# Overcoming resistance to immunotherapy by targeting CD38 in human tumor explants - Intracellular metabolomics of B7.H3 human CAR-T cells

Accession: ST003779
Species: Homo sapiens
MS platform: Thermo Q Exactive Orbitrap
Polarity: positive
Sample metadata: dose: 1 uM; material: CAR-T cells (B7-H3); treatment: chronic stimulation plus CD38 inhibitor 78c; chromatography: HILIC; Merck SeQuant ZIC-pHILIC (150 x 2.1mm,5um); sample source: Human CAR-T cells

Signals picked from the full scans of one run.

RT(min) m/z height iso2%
18.26 187.225 8.8e5 -
18.26 462.821 7.8e5 7
18.26 334.874 5.4e5 -
18.26 568.785 4.4e5 -
18.26 502.814 4.2e5 -
18.26 418.857 3.6e5 -
18.26 224.913 3.5e5 -
18.26 440.839 3.2e5 -
18.26 268.902 3.0e5 -
18.36 250.051 2.0e6 8
18.36 266.866 9.9e5 -
18.36 478.795 4.2e5 -
18.36 162.900 4.1e5 -
18.36 200.894 3.6e5 -
18.36 584.759 2.6e5 -
18.38 94.930 4.7e5 -
18.40 105.043 2.1e6 -
18.40 124.087 2.0e6 -
18.40 88.076 1.4e6 -
18.40 78.956 1.3e6 -
18.40 296.918 9.1e5 -
18.40 74.097 7.7e5 -
18.40 212.936 5.0e5 -
18.40 81.045 4.9e5 -
18.40 380.901 3.7e5 -
18.40 79.990 2.7e5 -
18.40 90.092 2.4e5 -
18.42 146.165 2.2e6 -
18.42 194.118 2.3e5 -
18.44 306.858 9.0e5 -
18.44 372.830 6.6e5 -
18.44 412.823 5.7e5 -
18.44 210.089 3.5e5 -
18.44 176.876 3.0e5 -
18.44 322.832 2.6e5 -
18.44 518.788 2.4e5 -
18.64 98.072 3.4e5 -
18.76 155.107 2.8e5 -
18.78 152.048 5.7e5 -
18.88 228.196 4.8e5 -
18.98 172.133 2.4e6 -
18.98 202.217 1.4e6 -
18.98 104.071 9.3e5 -
18.98 158.154 6.3e5 -
18.98 149.024 5.0e5 -
18.98 144.982 4.9e5 -
18.98 202.180 4.4e5 -
18.98 128.107 3.8e5 -
18.98 164.067 3.2e5 -
18.98 146.154 3.1e5 -
19.22 83.061 1.7e6 -
19.35 343.145 7.6e5 -
19.35 214.091 6.6e5 -
19.35 168.139 4.3e5 -
19.45 241.155 2.9e5 -
19.51 136.062 3.1e5 -
19.55 187.144 2.4e5 -
19.57 173.137 2.4e5 -
19.65 213.099 1.1e6 -
19.65 109.101 3.4e5 -
19.65 170.118 2.5e5 -
19.69 123.041 6.5e5 13
19.73 104.071 1.1e6 -
19.79 172.133 2.2e6 -
19.79 114.092 1.7e6 -
19.81 239.139 1.6e6 -
19.81 296.926 5.2e5 -
19.81 274.994 2.9e5 -
19.85 194.118 3.1e5 -
19.95 197.017 5.4e5 -
19.97 143.040 1.6e6 -
19.97 374.904 8.0e5 -
19.97 119.040 5.3e5 -
19.97 351.938 4.8e5 -
19.97 190.108 4.5e5 -
19.97 198.001 4.1e5 -
19.97 261.121 3.5e5 -
19.97 297.960 3.1e5 -
19.97 142.123 2.5e5 -
19.99 194.085 7.1e5 -
